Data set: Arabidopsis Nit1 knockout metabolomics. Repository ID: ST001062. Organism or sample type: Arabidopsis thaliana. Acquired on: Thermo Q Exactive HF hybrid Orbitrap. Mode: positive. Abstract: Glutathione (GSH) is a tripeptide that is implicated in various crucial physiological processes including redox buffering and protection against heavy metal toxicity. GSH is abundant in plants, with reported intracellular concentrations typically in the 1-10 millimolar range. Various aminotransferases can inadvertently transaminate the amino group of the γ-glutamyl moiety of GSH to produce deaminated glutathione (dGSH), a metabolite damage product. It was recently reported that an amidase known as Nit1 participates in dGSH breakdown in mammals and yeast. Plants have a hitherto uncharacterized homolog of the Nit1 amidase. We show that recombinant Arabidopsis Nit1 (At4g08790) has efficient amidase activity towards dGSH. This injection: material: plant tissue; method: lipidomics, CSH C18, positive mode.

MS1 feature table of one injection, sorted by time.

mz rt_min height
263.570 8.86 2.9e6
1082.313 8.86 2.8e6
1081.311 8.86 2.4e6
263.829 8.86 2.0e6
263.579 8.86 1.9e6
264.078 8.86 1.8e6
264.319 8.86 1.8e6
1057.400 8.86 1.4e6
1124.378 8.86 1.3e6
1039.277 8.86 1.1e6
862.741 8.86 5.6e5
1105.310 8.86 1.7e6
214.102 8.86 1.3e6
1040.273 8.86 1.3e6
1055.129 8.86 5.4e5
704.636 8.91 2.9e6
397.384 8.91 1.1e6
806.629 8.91 7.9e5
920.772 8.91 7.4e5
599.505 8.91 6.4e5
708.630 8.91 6.4e5
913.670 8.92 6.6e5
882.735 8.92 5.7e5
919.751 8.92 5.5e5
214.080 8.95 1.7e6
764.636 8.95 8.5e5
214.102 8.96 1.4e6
216.923 8.96 5.9e5
413.267 8.99 2.3e6
226.952 8.99 6.8e5
744.666 9.00 6.5e5
317.115 9.00 5.4e5
214.074 9.01 7.1e5
746.002 9.03 1.1e6
684.630 9.03 5.8e5
1016.846 9.03 2.2e6
1021.800 9.04 1.4e6
756.703 9.06 1.4e6
141.001 9.07 4.4e6
214.102 9.07 1.4e6
216.095 9.07 1.1e6
149.020 9.07 5.5e5
150.027 9.08 3.0e6
686.646 9.08 1.2e6
214.106 9.08 5.4e5
268.300 9.09 1.5e6
1043.843 9.09 5.3e5
688.662 9.10 1.2e6
1115.303 9.10 1.1e6
1114.303 9.10 9.3e5
763.677 9.11 1.4e6
758.680 9.11 7.3e5
747.608 9.11 5.5e5
784.667 9.12 1.6e6
545.509 9.12 1.6e6
477.446 9.12 1.5e6
744.667 9.12 9.3e5
812.758 9.12 9.3e5
848.652 9.12 7.6e5
257.227 9.12 6.1e5
381.352 9.13 1.2e6
449.415 9.13 1.1e6
463.431 9.13 7.7e5
245.227 9.13 6.6e5
218.199 9.13 5.0e5
599.556 9.13 7.6e5
285.258 9.13 7.5e5
751.704 9.14 5.3e6
196.180 9.14 4.0e6
196.186 9.14 2.6e6
196.431 9.14 2.4e6
805.663 9.14 2.3e6
409.383 9.14 2.1e6
196.437 9.14 1.6e6
327.305 9.14 1.5e6
217.195 9.14 1.4e6
149.133 9.14 1.4e6
395.368 9.14 1.3e6
191.180 9.14 1.3e6
421.384 9.14 1.1e6
205.195 9.14 1.1e6
189.164 9.14 1.1e6
667.619 9.14 1.0e6
259.242 9.14 1.0e6
203.180 9.14 9.8e5
273.258 9.14 8.6e5
339.305 9.14 7.7e5
231.211 9.14 7.4e5
531.493 9.14 7.3e5
163.148 9.14 7.0e5
613.572 9.14 6.6e5
355.337 9.14 6.3e5
196.174 9.14 6.2e5
135.117 9.14 6.2e5
353.321 9.14 5.1e5
489.446 9.14 5.1e5
160.076 9.14 4.9e5
768.732 9.15 2.1e6
341.321 9.15 1.8e6
811.745 9.15 1.2e6
847.648 9.15 1.1e6
741.618 9.15 9.2e5
439.394 9.15 7.7e5
546.512 9.15 7.4e5
177.164 9.15 7.2e5
450.419 9.15 6.1e5
271.242 9.15 5.6e5
475.430 9.15 5.5e5
313.289 9.15 5.2e5
994.331 9.18 2.0e6
864.634 9.18 1.3e6
160.023 9.21 7.4e5
214.074 9.21 6.3e5
324.217 9.21 1.4e6
413.267 9.22 2.1e6
654.619 9.22 9.3e5
236.074 9.23 1.1e6
159.031 9.23 1.0e6
219.048 9.23 7.9e5
216.923 9.24 6.0e5
125.591 9.25 4.3e6
125.480 9.25 4.2e6
125.810 9.25 4.1e6
125.369 9.25 3.7e6
282.574 9.25 3.4e6
282.324 9.25 3.3e6
782.719 9.25 3.2e6
282.074 9.25 2.9e6
1156.331 9.25 2.7e6
282.824 9.25 2.2e6
282.584 9.25 2.0e6
1155.327 9.25 2.0e6
1129.171 9.25 1.9e6
282.334 9.25 1.8e6
282.084 9.25 1.7e6
1129.436 9.25 1.7e6
1179.327 9.25 1.6e6
1114.291 9.25 1.6e6
1113.291 9.25 1.3e6
282.833 9.25 1.2e6
1129.201 9.25 1.2e6
1198.395 9.25 8.7e5
226.952 9.25 7.6e5
126.032 9.25 7.1e5
304.211 9.26 1.3e6
1129.506 9.26 8.6e5
789.584 9.27 5.9e5
752.635 9.28 1.0e6
1199.396 9.28 7.6e5
557.436 9.28 5.5e5
327.305 9.28 4.9e5
767.589 9.29 1.3e6
395.295 9.29 7.5e5
667.546 9.29 7.0e5
829.566 9.29 1.1e6
463.358 9.29 6.0e5
353.248 9.29 5.7e5
461.342 9.29 5.2e5
191.659 9.30 5.2e6
191.665 9.30 3.3e6
191.910 9.30 3.0e6
787.581 9.30 2.8e6
191.915 9.30 1.8e6
151.076 9.30 1.8e6
599.483 9.30 8.0e5
489.373 9.30 6.3e5
421.311 9.30 6.2e5
395.368 9.30 5.9e5
205.195 9.30 5.2e5
679.620 9.30 5.2e5
259.242 9.30 5.0e5
273.258 9.30 5.0e5
327.232 9.30 5.0e5
341.321 9.30 4.9e5
899.712 9.30 4.9e6
964.839 9.30 9.2e5
531.421 9.30 6.2e5
741.353 9.30 5.1e5
132.138 9.31 7.1e5
915.686 9.31 5.4e5
868.741 9.32 5.2e6
873.696 9.32 1.2e6
409.383 9.32 9.3e5
794.682 9.32 5.1e5
543.493 9.33 6.9e5
706.651 9.34 4.0e6
880.719 9.34 2.5e6
786.750 9.34 8.6e5
885.674 9.36 6.3e5
994.860 9.38 7.3e5
999.816 9.40 6.2e5
317.115 9.40 5.8e5
324.217 9.44 1.5e6
214.102 9.44 1.4e6
644.599 9.45 7.2e5
413.267 9.45 3.0e6
131.163 9.46 2.6e6
1188.323 9.47 8.1e5
858.713 9.49 5.6e5
226.952 9.50 8.5e5
